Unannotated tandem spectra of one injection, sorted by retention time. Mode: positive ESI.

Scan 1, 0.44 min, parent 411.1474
**VS [above 50% of base peak]** 231.0837
**S [15-50%]** 203.0509
**M [4-15%]** 232.0863
**W [below 4%]** 233.0611 / 153.0150

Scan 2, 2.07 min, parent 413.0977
**VS [above 50% of base peak]** 217.0680
**S [15-50%]** 235.0785
**M [4-15%]** 287.0612 / 269.0482 / 239.0431 / 218.0735 / 195.0853 / 193.0370 / 191.0224 / 183.0147 / 175.0313 / 149.0110 / 146.9967 / 131.0011 / 128.9866 / 100.9911

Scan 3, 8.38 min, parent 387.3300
**VS [above 50% of base peak]** 184.0726
**S [15-50%]** 236.2384 / 124.9998
**M [4-15%]** 264.2688 / 250.2511 / 237.2402 / 185.0781 / 184.0454

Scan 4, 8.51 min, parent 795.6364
**VS [above 50% of base peak]** 736.5609 / 612.5688 / 184.0731
**S [15-50%]** 795.6344 / 737.5665 / 613.5730 / 146.9802
**M [4-15%]** 738.5650 / 185.0779 / 86.0964
**W [below 4%]** 736.6451 / 653.5433 / 614.5674 / 590.5913 / 573.5798 / 572.5865

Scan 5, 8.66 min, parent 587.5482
**VS [above 50% of base peak]** 587.5505
**M [4-15%]** 558.0153

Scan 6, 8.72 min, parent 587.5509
**VS [above 50% of base peak]** 587.5471
**M [4-15%]** 558.0214

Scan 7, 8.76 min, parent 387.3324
**VS [above 50% of base peak]** 236.2370 / 184.0731
**S [15-50%]** 124.9999
**M [4-15%]** 250.2526 / 237.2430 / 86.0976
**W [below 4%]** 185.0750

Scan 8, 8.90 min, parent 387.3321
**VS [above 50% of base peak]** 236.2370 / 184.0727
**M [4-15%]** 250.2517 / 237.2393 / 185.0760 / 124.9991
**W [below 4%]** 354.3698 / 264.2646

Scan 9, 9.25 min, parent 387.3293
**VS [above 50% of base peak]** 236.2371 / 184.0732
**S [15-50%]** 125.0003
**M [4-15%]** 264.2664 / 250.2495 / 237.2410
**W [below 4%]** 185.0756

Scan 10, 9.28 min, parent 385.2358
**VS [above 50% of base peak]** 184.0728
**S [15-50%]** 236.2369
**M [4-15%]** 250.2551 / 237.2387 / 124.9997
**W [below 4%]** 185.0735 / 86.0992

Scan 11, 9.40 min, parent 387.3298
**VS [above 50% of base peak]** 236.2369 / 184.0727
**S [15-50%]** 237.2414
**M [4-15%]** 264.2699 / 250.2500 / 125.0010 / 86.0972
**W [below 4%]** 354.3718 / 185.0725 / 95.0849

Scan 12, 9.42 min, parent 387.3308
**VS [above 50% of base peak]** 184.0724
**S [15-50%]** 236.2365
**M [4-15%]** 250.2522 / 237.2398 / 185.0791 / 124.9993 / 86.0950
**W [below 4%]** 354.3757 / 264.2696

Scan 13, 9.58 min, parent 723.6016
**VS [above 50% of base peak]** 723.6005

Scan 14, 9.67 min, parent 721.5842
**VS [above 50% of base peak]** 721.5854

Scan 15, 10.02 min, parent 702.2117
**VS [above 50% of base peak]** 359.0281 / 355.0690 / 299.0616
**S [15-50%]** 429.0911 / 371.1034 / 357.0687 / 356.0718 / 285.0095 / 225.0420 / 223.0626
**M [4-15%]** 430.0902 / 360.0295 / 341.0193 / 300.0623 / 281.0493 / 224.0606 / 184.0719 / 149.0445

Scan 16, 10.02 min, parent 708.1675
**VS [above 50% of base peak]** 708.1707
**S [15-50%]** 357.0655 / 223.0633
**M [4-15%]** 361.0275 / 360.0293 / 358.0666 / 356.0716 / 302.0620 / 301.0591 / 300.0685 / 299.0653 / 287.0048 / 224.0657 / 184.0697

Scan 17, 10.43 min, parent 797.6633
**VS [above 50% of base peak]** 797.6616 / 184.0730
**M [4-15%]** 795.6359 / 736.5503 / 659.5986 / 612.5708 / 493.4282 / 185.0753
**W [below 4%]** 737.5855 / 613.5684 / 516.4114 / 515.4099 / 494.4237 / 186.0789 / 146.9788

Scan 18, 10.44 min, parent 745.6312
**VS [above 50% of base peak]** 745.6306
**S [15-50%]** 605.5497
**M [4-15%]** 607.5674 / 606.5498 / 604.5337 / 603.5270 / 467.4157 / 461.3618 / 439.3766 / 265.2518 / 184.0738

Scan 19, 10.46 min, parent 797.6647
**VS [above 50% of base peak]** 184.0727
**S [15-50%]** 797.6633
**M [4-15%]** 795.6263 / 659.5992 / 493.4276
**W [below 4%]** 737.5627 / 736.5637 / 660.5906 / 613.5736 / 612.5737 / 604.5264 / 603.5392 / 515.4061 / 494.4236 / 185.0806

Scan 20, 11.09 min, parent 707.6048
**VS [above 50% of base peak]** 707.6061
**M [4-15%]** 705.5880

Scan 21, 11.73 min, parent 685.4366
**VS [above 50% of base peak]** 685.4373

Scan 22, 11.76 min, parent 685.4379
**VS [above 50% of base peak]** 685.4359

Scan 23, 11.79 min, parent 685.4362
**VS [above 50% of base peak]** 685.4361

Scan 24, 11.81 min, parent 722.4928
**VS [above 50% of base peak]** 685.4369
**S [15-50%]** 686.4380 / 607.3922 / 551.3286 / 495.2653
**M [4-15%]** 664.4588 / 663.4557 / 608.3937 / 552.3308 / 496.2691
**W [below 4%]** 439.2038

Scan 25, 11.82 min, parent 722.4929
**VS [above 50% of base peak]** 685.4367
**S [15-50%]** 686.4402 / 607.3896 / 551.3298
**M [4-15%]** 664.4586 / 663.4557 / 608.3945 / 552.3314 / 496.2690 / 495.2671
**W [below 4%]** 439.2075

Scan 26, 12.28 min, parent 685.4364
**VS [above 50% of base peak]** 685.4362
**W [below 4%]** 683.6227

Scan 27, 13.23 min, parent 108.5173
**VS [above 50% of base peak]** 101.9490 / 97.0099 / 57.9375
**S [15-50%]** 106.0151 / 99.9479 / 88.0053 / 74.9370 / 72.9375

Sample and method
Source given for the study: food metagenome
Instrument: maXis
Study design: A survey of commercially available and homemade beverages (beer, wine, spirits, coffee, tea, milk, juices, soda, kombucha) profiled by untargeted LC-MS/MS for a global foodomics reference. Samples are different beverage types without designed replicates or interventions.
Material: BDK Love kombucha
Extract: ethanol extraction
Beverage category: kombucha
Method: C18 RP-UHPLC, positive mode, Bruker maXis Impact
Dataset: GFOP beverage
Tags: food, beverage
Repository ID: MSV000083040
